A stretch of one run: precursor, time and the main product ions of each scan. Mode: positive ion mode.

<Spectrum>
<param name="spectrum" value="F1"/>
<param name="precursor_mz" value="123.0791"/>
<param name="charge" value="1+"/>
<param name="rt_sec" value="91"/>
<peak_mz>90.9482 72.9378 108.9585 113.9638 55.9354 117.9590 99.9483 71.9300 96.0560</peak_mz>
<RelativeIntensity>100 89 66 19 14 13 5 4 4</RelativeIntensity>
</Spectrum>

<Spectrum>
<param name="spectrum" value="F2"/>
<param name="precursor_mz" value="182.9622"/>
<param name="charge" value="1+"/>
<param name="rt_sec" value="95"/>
<peak_mz>162.9935 153.0092 134.9987 154.9070 172.9776 113.9638 105.0035 144.9826 181.0042 131.9739 116.9881 159.9682 155.9741 154.9669 123.0138 177.9559 132.9586 182.9635</peak_mz>
<RelativeIntensity>100 58 48 10 6 5 4 4 4 4 2 2 2 2 2 2 1 1</RelativeIntensity>
</Spectrum>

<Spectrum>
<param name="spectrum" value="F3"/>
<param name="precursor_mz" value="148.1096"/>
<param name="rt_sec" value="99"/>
<peak_mz>85.0846 131.0897 84.0813 130.0861 130.1059 130.0286</peak_mz>
<RelativeIntensity>100 57 29 4 3 2</RelativeIntensity>
</Spectrum>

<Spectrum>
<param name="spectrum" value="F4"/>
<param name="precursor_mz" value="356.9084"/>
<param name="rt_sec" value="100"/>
<peak_mz>90.9771 220.9339 288.9207 106.9510 202.0147 79.9594</peak_mz>
<RelativeIntensity>100 42 37 7 2 2</RelativeIntensity>
</Spectrum>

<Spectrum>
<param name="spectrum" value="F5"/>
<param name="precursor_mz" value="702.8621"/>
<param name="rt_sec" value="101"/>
<peak_mz>226.9511 90.9771 158.9637 430.9131 362.9249 362.8660 430.8562 294.9392 170.1358 636.1500 74.0482 191.2207 316.6936</peak_mz>
<RelativeIntensity>100 74 64 24 15 7 4 4 3 3 3 2 2</RelativeIntensity>
</Spectrum>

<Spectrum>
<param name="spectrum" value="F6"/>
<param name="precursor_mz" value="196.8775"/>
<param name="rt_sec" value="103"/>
<peak_mz>179.0901 196.8781 138.0523 180.0736 128.0705 137.0685 151.9843 162.0632 129.0739 69.0924 67.0643</peak_mz>
<RelativeIntensity>100 92 37 33 21 16 13 10 9 6 5</RelativeIntensity>
</Spectrum>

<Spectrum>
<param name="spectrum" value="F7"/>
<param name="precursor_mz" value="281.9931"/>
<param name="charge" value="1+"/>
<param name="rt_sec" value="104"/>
<peak_mz>164.9298 164.0292 215.9642 110.0718 151.0838 120.0031 165.9883 170.1347 156.0263 170.1994 273.0164 62.9824 211.9110 134.9509 225.1967</peak_mz>
<RelativeIntensity>100 11 7 5 5 5 4 4 3 3 3 3 3 3 3</RelativeIntensity>
</Spectrum>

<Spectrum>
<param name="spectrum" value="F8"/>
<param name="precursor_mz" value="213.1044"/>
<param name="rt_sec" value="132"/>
<peak_mz>202.9746 70.0659 184.9646 186.9798 196.0602 84.0812 159.9693 88.0760 142.0859 116.0705 195.0751 88.0395 170.1327 85.0406 56.0873</peak_mz>
<RelativeIntensity>100 15 8 8 7 6 5 4 4 4 3 3 3 2 2</RelativeIntensity>
</Spectrum>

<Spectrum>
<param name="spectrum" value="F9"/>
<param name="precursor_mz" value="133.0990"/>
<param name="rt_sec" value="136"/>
<peak_mz>87.1001 87.0268 86.0969 61.0114 70.0739 85.0289 105.0007 105.0371 85.0111 58.9958 57.0343 69.0706 74.9906 75.0269</peak_mz>
<RelativeIntensity>100 32 22 17 4 4 2 2 2 2 1 1 1 1</RelativeIntensity>
</Spectrum>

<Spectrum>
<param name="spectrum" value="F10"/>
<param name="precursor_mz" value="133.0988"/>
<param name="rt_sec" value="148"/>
<peak_mz>87.1002 86.0969 87.0268 61.0114 70.0739 70.0658 116.0705 85.0290</peak_mz>
<RelativeIntensity>100 22 11 5 3 2 2 1</RelativeIntensity>
</Spectrum>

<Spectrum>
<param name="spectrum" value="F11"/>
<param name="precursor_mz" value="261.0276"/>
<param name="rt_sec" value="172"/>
<peak_mz>86.0969 193.0018 174.9910 148.0604 185.1042 222.8935 121.0917 143.0835</peak_mz>
<RelativeIntensity>100 35 17 16 6 6 6 6</RelativeIntensity>
</Spectrum>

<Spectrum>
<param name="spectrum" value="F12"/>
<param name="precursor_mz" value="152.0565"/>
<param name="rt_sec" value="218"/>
<peak_mz>152.0565 107.9599 59.0507</peak_mz>
<RelativeIntensity>100 16 6</RelativeIntensity>
</Spectrum>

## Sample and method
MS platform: Q Exactive
Material: sewage sludge
Method: iterative inclusion list acquisition
Data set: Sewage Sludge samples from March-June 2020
